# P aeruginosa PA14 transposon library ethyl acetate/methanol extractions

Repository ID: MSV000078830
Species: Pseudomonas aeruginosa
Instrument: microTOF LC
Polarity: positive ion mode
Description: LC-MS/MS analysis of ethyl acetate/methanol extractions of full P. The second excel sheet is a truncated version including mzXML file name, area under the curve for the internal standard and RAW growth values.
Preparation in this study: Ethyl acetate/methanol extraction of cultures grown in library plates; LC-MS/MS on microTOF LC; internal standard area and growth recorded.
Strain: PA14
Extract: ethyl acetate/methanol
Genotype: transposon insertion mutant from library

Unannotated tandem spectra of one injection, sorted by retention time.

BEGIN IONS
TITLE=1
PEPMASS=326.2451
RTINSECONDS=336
83.0905 3
120.0237 3
159.0703 7
168.0741 3
172.0806 11
173.0807 3
175.1033 3
184.0738 33
185.0818 15
186.0931 5
190.0344 3
198.0967 3
210.0975 3
235.1040 3
256.1695 4
263.1165 5
279.1311 3
326.2470 100
END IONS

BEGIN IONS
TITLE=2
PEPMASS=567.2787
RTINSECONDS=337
179.1411 4
189.1040 5
195.0669 4
209.1007 5
212.0791 4
305.1634 3
307.2157 4
336.3542 3
353.1353 4
384.9281 5
565.3880 6
567.2796 100
END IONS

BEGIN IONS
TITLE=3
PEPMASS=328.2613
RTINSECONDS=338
91.0581 3
111.0435 3
159.0697 18
169.0415 3
172.0777 7
173.0764 6
179.0132 4
184.0758 19
185.0852 9
186.0935 9
188.0711 4
237.1166 4
238.1188 3
245.1462 3
271.1234 7
289.1276 4
326.2435 31
328.2632 100
END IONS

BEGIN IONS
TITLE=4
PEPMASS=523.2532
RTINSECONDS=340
111.0435 5
154.1366 4
171.1363 5
219.1359 3
264.2133 6
280.2928 5
521.3398 3
523.2536 100
END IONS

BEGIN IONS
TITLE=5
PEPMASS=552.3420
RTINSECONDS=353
135.1131 10
147.0818 8
153.1315 25
163.1466 26
169.0522 14
181.1607 8
183.0013 8
191.0202 13
211.1343 81
231.1368 8
239.1632 29
313.1165 8
357.1889 59
373.1525 9
385.2061 9
409.2928 100
410.2886 12
425.2388 14
END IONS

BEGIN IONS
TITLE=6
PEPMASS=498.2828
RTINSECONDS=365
175.0664 4
181.1205 14
191.0600 29
275.1518 4
276.1579 100
277.1617 17
END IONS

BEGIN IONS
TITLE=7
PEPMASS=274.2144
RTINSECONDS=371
104.0511 5
146.0629 6
147.0738 9
160.0646 5
175.0612 13
188.0770 6
191.0551 6
200.0844 5
203.1344 6
217.1404 7
227.1052 6
244.1755 5
246.1729 6
249.1421 5
258.1800 19
259.1936 42
272.2007 37
274.2141 100
END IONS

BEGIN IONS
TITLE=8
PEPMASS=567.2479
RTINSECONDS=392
97.1038 6
189.1043 8
209.0826 7
266.0687 8
266.2589 7
270.1841 18
284.1725 6
294.0576 100
295.0727 16
322.3468 9
324.1575 7
350.1595 6
352.1184 8
428.2538 7
481.2157 7
511.4744 6
552.3353 6
567.2493 21
END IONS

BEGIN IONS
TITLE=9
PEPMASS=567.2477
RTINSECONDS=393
147.0737 6
153.1176 6
157.0867 7
171.1364 5
182.0450 6
185.0589 5
186.0574 5
212.1071 5
265.2470 8
266.0672 5
269.0795 6
279.3121 6
283.2783 6
288.1916 7
291.7191 8
294.0604 100
295.0641 14
567.2478 36
END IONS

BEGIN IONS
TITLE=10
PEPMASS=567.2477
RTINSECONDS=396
83.0905 5
125.1042 6
139.1218 5
177.1590 10
191.1785 7
204.1077 6
223.2275 6
249.1924 6
251.0622 5
265.2715 7
266.0647 10
266.2501 18
267.0502 5
294.0595 100
295.0658 13
312.0727 9
396.2534 5
567.2460 35
END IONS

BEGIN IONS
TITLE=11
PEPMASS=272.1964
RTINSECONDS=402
74.9406 31
116.0493 32
146.0556 54
159.0625 75
159.9844 35
160.0650 49
168.0904 27
172.0827 27
173.0734 45
175.0717 44
184.0779 100
186.0885 72
188.0774 44
214.0876 44
253.1530 45
258.1572 32
270.1889 80
END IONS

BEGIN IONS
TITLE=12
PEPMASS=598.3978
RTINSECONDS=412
133.0647 5
144.0746 6
162.0628 5
175.0657 4
249.1824 5
283.2630 5
286.1756 9
297.0804 6
318.2172 6
333.2057 5
339.2953 5
394.2260 5
459.0893 6
468.2855 5
553.3843 5
565.3693 5
596.2856 6
598.3987 100
END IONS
